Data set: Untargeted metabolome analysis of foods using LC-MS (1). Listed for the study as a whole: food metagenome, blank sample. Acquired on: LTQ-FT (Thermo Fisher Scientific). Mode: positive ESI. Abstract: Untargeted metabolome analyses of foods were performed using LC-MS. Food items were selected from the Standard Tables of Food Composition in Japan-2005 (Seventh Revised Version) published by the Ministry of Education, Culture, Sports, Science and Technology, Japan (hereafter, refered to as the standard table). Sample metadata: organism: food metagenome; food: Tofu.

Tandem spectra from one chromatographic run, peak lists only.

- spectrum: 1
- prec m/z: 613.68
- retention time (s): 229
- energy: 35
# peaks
310.7313  42
543.9433  100
$$$$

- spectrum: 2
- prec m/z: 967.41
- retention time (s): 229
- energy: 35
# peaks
424.2134  90
432.1391  51
598.6367  100
$$$$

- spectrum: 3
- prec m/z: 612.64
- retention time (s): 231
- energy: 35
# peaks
581.1372  100
584.9248  73
$$$$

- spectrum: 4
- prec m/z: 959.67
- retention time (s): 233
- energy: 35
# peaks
883.0410  100
$$$$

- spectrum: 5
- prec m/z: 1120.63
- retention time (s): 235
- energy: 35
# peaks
348.5286  22
901.9783  24
1000.0930  100
$$$$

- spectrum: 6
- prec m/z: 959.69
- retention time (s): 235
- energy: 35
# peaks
266.2621  26
273.9269  100
354.1933  42
951.7806  83
$$$$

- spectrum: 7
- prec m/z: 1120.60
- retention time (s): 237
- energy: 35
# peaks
572.5629  100
$$$$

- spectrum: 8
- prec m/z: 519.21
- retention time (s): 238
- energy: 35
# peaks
325.8411  44
334.6633  13
512.9929  100
$$$$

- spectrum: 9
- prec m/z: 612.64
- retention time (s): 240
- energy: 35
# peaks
182.4854  63
252.1484  100
539.1119  42
$$$$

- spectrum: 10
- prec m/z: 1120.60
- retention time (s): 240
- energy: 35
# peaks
1061.3107  100
$$$$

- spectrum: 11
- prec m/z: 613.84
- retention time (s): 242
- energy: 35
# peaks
225.7318  100
$$$$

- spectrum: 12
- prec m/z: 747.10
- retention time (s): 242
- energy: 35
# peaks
325.9548  100
343.9087  79
$$$$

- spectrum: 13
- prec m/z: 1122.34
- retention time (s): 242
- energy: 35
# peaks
320.3300  100
676.3098  32
930.6934  52
$$$$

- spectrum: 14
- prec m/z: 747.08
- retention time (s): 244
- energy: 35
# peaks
391.5752  100
447.2572  46
508.2704  75
$$$$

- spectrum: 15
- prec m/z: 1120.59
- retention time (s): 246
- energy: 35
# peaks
765.5911  100
$$$$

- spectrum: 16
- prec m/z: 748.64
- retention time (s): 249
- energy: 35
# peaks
643.7422  100
$$$$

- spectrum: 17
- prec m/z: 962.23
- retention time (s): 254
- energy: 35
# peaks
338.7116  100
599.0148  44
$$$$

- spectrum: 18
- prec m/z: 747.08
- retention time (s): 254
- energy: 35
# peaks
733.7558  100
$$$$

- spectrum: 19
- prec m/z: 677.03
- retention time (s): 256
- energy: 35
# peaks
258.8902  100
$$$$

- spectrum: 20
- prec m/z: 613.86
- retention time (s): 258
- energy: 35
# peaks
589.2621  100
$$$$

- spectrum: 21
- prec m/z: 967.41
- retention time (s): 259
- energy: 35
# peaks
587.4094  51
854.2651  100
921.0549  97
$$$$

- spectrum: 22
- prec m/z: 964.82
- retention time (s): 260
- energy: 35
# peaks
342.4564  92
391.0464  100
$$$$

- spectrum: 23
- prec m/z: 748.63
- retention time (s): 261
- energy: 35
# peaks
469.5199  100
652.2053  48
$$$$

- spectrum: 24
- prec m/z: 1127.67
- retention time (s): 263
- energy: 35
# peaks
348.8125  87
868.7019  100
1028.2896  48
$$$$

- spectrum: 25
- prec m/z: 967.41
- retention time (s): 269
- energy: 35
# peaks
364.1189  24
672.2657  100
884.0339  19
957.7234  27
$$$$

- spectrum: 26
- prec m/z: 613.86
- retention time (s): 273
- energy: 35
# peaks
415.0610  100
$$$$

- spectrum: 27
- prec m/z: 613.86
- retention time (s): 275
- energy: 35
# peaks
603.3279  100
$$$$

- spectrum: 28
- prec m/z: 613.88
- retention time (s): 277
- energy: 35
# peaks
230.4588  72
494.9234  100
$$$$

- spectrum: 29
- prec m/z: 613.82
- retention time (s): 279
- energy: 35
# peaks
237.0529  74
419.5027  100
$$$$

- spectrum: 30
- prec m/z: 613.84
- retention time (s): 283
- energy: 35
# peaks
298.8940  58
379.3110  100
$$$$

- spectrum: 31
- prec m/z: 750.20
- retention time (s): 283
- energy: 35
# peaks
260.6194  100
$$$$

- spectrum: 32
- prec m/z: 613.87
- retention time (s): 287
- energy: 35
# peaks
504.3497  100
$$$$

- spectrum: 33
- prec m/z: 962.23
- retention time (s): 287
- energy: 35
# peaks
278.8296  100
$$$$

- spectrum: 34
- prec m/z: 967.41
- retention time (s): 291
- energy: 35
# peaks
562.2571  51
687.4877  100
$$$$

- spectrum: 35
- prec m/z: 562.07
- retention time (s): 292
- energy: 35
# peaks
326.7646  100
$$$$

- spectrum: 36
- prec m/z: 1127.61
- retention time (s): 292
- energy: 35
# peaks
313.8666  100
691.5461  28
$$$$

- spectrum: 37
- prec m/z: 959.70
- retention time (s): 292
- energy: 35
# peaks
345.8445  40
647.8759  100
708.8074  72
$$$$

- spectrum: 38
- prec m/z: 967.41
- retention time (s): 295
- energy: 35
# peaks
946.2021  100
$$$$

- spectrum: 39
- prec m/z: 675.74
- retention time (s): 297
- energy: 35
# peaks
317.7303  100
326.5833  72
503.7498  63
$$$$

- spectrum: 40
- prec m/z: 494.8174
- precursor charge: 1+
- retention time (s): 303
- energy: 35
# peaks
453.9025  100
471.4960  8
$$$$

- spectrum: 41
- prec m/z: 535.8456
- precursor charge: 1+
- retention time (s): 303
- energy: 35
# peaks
390.8856  30
446.6591  26
462.6535  100
480.8925  17
491.7838  17
492.7781  96
499.1905  25
513.4636  24
515.4830  18
526.3694  32
$$$$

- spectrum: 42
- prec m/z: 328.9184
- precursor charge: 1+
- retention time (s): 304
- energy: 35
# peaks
228.8097  7
238.8212  5
251.2283  15
252.9617  26
287.8150  100
305.2982  21
307.9207  14
310.8753  8
315.0389  7
$$$$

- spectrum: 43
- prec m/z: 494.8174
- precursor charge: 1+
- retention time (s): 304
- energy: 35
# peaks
453.8988  22
454.8823  100
460.2794  5
465.1958  5
474.4246  14
483.9348  7
486.6791  11
$$$$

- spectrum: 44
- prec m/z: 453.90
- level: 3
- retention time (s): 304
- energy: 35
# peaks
318.9573  5
363.8087  100
379.9406  13
408.9496  23
$$$$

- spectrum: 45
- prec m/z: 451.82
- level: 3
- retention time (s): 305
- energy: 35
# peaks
263.8099  77
361.8432  100
377.8546  76
$$$$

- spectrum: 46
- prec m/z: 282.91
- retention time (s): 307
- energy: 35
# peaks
241.9352  100
265.2278  8
$$$$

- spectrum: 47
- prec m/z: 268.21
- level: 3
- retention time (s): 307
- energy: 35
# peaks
212.0740  100
252.2161  6
$$$$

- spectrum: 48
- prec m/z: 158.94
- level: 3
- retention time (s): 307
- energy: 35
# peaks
96.8475  100
114.8772  16
$$$$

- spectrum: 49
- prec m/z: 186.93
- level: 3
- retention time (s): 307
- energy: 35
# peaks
96.9006  19
114.8836  17
124.7825  32
128.7195  5
142.7418  29
145.8795  100
$$$$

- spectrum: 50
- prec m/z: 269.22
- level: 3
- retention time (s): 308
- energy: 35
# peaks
212.0945  14
213.1451  100
$$$$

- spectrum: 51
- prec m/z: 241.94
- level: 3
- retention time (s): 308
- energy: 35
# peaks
197.9749  11
200.9470  5
213.9441  100
231.4899  4
$$$$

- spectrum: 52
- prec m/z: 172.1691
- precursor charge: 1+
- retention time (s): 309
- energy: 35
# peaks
130.8999  100
154.0041  14
$$$$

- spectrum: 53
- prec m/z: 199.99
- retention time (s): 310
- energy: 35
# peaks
158.8683  100
$$$$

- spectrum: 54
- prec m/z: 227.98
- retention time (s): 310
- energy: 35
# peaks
186.8435  100
$$$$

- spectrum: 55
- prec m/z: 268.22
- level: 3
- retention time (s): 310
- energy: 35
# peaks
212.0359  100
252.1049  6
$$$$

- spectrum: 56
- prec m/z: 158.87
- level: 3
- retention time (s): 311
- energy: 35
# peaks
95.4910  6
96.8427  100
114.6553  17
$$$$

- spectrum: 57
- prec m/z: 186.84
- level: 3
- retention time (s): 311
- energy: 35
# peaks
96.8166  10
114.7979  41
124.8732  49
142.9544  42
145.8825  100
163.8008  9
$$$$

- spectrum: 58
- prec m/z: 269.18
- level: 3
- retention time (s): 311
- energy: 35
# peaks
212.0994  23
213.0369  100
$$$$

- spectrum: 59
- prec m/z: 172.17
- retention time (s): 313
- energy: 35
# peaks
130.9286  100
154.0957  8
$$$$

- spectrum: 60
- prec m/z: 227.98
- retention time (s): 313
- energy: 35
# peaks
186.8501  100
$$$$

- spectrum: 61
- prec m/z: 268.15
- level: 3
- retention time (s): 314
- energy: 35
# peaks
212.1237  100
252.1548  7
$$$$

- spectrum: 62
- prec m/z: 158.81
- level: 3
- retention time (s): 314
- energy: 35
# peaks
96.9330  45
114.7538  100
122.4066  17
128.9295  9
$$$$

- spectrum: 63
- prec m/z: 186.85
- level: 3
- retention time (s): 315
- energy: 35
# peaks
96.9492  17
114.8700  55
124.8347  36
142.8984  25
145.8875  100
164.0286  6
$$$$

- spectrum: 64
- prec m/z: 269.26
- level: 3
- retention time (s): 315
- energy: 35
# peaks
212.0682  41
213.0945  100
253.1374  7
$$$$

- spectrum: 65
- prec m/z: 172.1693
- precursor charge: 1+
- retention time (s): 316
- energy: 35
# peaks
130.9665  100
154.1150  6
$$$$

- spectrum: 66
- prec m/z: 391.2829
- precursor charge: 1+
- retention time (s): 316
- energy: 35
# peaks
149.0911  100
150.0532  7
156.8171  10
167.0199  20
167.8374  10
261.0816  38
262.0606  12
279.0722  46
280.0408  69
350.8620  7
$$$$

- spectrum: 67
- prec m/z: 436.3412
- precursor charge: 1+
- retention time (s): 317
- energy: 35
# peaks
273.9739  6
278.9342  26
324.1107  5
391.1763  100
392.8264  9
394.8506  4
396.2124  10
418.0269  4
$$$$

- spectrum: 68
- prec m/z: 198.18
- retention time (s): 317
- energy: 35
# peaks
82.9714  52
94.9051  34
96.9528  100
106.9616  58
120.9920  37
128.0921  31
156.9122  83
163.1527  30
170.0079  27
179.9817  39
$$$$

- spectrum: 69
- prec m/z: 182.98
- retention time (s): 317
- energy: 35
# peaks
141.8431  100
$$$$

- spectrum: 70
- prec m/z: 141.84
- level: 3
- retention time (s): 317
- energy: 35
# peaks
97.8303  100
$$$$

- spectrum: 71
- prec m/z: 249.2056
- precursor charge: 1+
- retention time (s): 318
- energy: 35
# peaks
114.8642  27
172.9416  100
174.8573  5
203.0485  11
220.9934  8
230.9199  7
$$$$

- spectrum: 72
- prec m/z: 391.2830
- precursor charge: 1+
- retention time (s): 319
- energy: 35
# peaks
148.9062  100
149.9966  30
167.0458  31
254.8002  43
261.0674  27
279.0878  22
280.1249  83
350.9025  25
356.6951  11
374.7575  28
$$$$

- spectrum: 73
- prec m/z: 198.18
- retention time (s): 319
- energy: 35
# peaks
81.0943  16
82.9184  59
92.9852  42
94.8805  15
97.0767  33
111.0939  22
113.9813  19
121.0042  26
156.8817  100
180.1752  21
$$$$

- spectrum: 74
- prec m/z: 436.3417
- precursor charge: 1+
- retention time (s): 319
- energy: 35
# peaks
391.1500  100
419.0084  4
$$$$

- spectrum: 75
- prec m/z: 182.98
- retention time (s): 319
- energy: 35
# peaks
141.9143  100
$$$$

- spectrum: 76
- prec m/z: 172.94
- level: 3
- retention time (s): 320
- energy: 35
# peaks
59.0442  18
114.7459  21
117.1858  100
$$$$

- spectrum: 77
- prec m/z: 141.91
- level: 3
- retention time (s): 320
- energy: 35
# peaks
97.8869  100
113.8437  4
$$$$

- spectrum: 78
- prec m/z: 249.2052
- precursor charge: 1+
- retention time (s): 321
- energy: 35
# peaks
117.0697  5
159.0911  7
172.9339  100
174.9460  10
220.9354  8
230.8978  10
$$$$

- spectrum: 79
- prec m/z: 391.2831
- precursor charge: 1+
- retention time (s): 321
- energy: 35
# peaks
148.9888  100
260.2336  29
261.0337  13
279.2299  13
280.0035  16
281.9504  20
351.2632  12
$$$$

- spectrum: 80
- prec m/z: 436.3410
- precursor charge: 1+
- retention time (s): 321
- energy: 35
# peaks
391.1354  100
395.1960  18
418.2345  5
$$$$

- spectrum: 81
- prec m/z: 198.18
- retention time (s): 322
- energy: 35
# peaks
83.0845  33
92.9812  22
95.0302  28
96.9703  83
106.9327  40
113.9565  21
124.9612  33
156.1997  48
156.9226  100
180.0215  25
$$$$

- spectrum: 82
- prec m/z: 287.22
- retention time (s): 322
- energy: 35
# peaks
198.9189  48
203.0810  48
224.8318  59
230.9916  100
245.9366  37
257.1532  28
$$$$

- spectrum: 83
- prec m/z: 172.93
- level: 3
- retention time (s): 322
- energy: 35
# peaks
71.6476  78
86.8857  30
114.3172  72
116.9636  100
137.3537  36
$$$$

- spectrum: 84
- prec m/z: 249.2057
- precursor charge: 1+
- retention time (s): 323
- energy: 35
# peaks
114.8465  31
172.9207  100
174.9030  8
176.8725  5
192.9715  6
203.0761  13
230.8578  12
$$$$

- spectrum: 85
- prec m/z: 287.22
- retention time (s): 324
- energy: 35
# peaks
147.1100  34
199.1557  16
223.2019  31
224.9628  45
231.8495  10
240.8447  18
245.9292  72
248.9927  11
269.0782  100
270.1256  17
$$$$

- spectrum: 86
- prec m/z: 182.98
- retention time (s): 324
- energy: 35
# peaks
141.9149  100
$$$$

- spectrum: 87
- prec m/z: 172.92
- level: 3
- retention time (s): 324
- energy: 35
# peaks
113.8343  23
114.4663  64
115.0856  84
116.9468  100
132.8127  12
$$$$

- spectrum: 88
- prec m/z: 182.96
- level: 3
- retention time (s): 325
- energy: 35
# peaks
137.8873  16
138.9555  100
155.8180  6
156.9196  21
$$$$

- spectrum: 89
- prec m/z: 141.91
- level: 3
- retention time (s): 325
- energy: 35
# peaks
97.8993  100
$$$$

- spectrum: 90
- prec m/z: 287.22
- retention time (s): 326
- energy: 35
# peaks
110.8825  28
158.9031  32
225.0207  27
243.2227  27
245.9008  98
249.1536  12
250.7695  29
259.1330  90
264.0862  46
269.0681  100
$$$$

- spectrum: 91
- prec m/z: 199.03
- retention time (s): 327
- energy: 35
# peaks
80.9701  26
96.9261  23
98.0968  26
99.8875  14
106.9542  15
111.0209  11
140.1689  14
155.0437  62
157.9612  100
180.9115  22
$$$$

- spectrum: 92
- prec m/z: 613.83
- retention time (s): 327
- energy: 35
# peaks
357.2625  32
524.1364  60
567.0544  49
567.8168  32
569.0555  100
592.5885  54
598.7527  47
$$$$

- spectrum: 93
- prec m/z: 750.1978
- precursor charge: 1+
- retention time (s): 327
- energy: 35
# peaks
348.5304  84
731.5040  100
$$$$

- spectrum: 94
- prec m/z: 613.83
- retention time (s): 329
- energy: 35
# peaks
177.0449  100
508.5682  52
539.9911  25
557.2950  27
572.3030  35
591.3158  29
$$$$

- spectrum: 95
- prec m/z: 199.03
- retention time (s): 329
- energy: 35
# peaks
82.0924  13
84.0589  17
97.1143  26
106.9392  18
110.9450  35
113.9810  16
135.0104  17
155.0841  30
157.9793  100
181.1419  18
$$$$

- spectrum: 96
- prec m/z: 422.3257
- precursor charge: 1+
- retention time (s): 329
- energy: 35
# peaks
260.8864  5
377.2287  7
378.0362  5
386.8960  6
391.1439  100
394.8546  4
404.0813  5
408.2977  9
$$$$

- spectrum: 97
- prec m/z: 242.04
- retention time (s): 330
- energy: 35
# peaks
105.2966  66
166.2358  100
200.5874  16
213.9709  53
223.9060  26
$$$$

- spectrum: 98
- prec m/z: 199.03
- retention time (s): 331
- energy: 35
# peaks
82.9389  20
94.9902  12
111.0330  10
114.0140  10
121.9804  9
124.0041  16
129.0488  8
155.0420  21
157.9005  100
181.1103  23
$$$$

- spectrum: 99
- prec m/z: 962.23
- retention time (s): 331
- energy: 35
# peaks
428.5013  34
610.7919  71
690.3739  32
925.9732  100
$$$$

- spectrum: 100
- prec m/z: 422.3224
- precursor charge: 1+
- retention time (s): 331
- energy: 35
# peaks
219.9916  8
286.8641  15
362.9383  6
376.0953  27
377.1297  6
380.9655  7
383.7001  7
391.1016  100
408.2120  12
$$$$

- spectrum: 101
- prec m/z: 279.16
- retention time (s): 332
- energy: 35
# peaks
149.0453  98
166.9410  53
187.0112  9
190.9381  27
195.1614  16
230.8957  10
233.0404  9
234.8941  8
237.7287  25
261.0014  100
$$$$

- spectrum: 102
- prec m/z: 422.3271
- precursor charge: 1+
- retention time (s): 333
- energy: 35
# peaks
320.2234  11
349.2603  10
376.2873  7
377.4441  7
379.1325  5
380.9041  9
386.9689  15
391.0089  100
404.9262  12
408.0021  13
$$$$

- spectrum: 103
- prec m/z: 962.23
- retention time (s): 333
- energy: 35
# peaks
813.6942  24
847.6722  32
855.4122  24
890.8719  22
911.9691  100
$$$$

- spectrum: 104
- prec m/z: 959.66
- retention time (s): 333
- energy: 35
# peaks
474.9567  16
594.3240  100
$$$$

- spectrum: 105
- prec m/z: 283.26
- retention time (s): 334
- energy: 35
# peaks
109.0809  5
163.1654  8
167.1450  5
169.0862  4
177.1221  5
199.2386  5
213.1521  8
241.9722  64
247.3100  47
265.1721  100
$$$$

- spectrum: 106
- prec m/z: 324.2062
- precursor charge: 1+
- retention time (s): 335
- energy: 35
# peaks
268.1743  100
$$$$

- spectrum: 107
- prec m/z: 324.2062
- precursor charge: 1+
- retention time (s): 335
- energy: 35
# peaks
268.1742  33
269.2386  100
$$$$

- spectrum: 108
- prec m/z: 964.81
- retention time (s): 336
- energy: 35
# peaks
911.3903  100
918.5902  53
$$$$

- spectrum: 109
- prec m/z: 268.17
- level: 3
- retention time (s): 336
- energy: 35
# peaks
212.1245  100
252.2260  10
$$$$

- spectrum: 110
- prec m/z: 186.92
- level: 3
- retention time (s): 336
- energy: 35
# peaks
96.7607  6
114.8847  39
124.8177  80
142.7498  27
145.8703  100
163.7958  5
$$$$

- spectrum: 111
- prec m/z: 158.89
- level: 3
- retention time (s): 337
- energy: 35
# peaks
96.7850  100
114.8352  31
118.1192  9
$$$$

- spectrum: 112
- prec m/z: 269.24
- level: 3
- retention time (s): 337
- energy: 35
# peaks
212.0744  31
213.1420  100
252.9740  7
$$$$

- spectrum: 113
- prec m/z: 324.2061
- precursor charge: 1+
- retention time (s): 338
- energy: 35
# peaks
268.1942  100
$$$$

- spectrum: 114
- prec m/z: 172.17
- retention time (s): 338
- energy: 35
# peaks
112.0218  7
130.8856  100
148.9135  5
154.1104  13
$$$$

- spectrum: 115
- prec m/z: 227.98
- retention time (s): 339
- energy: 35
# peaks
186.9461  100
$$$$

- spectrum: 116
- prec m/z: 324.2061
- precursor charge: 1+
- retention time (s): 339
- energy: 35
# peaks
268.1378  19
269.1384  100
$$$$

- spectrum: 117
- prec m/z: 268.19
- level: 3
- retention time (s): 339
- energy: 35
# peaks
212.0576  100
252.1844  9
$$$$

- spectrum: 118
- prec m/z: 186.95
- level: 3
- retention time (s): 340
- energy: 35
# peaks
96.8430  6
114.7241  34
124.7867  41
142.8654  23
145.9210  100
163.8883  16
$$$$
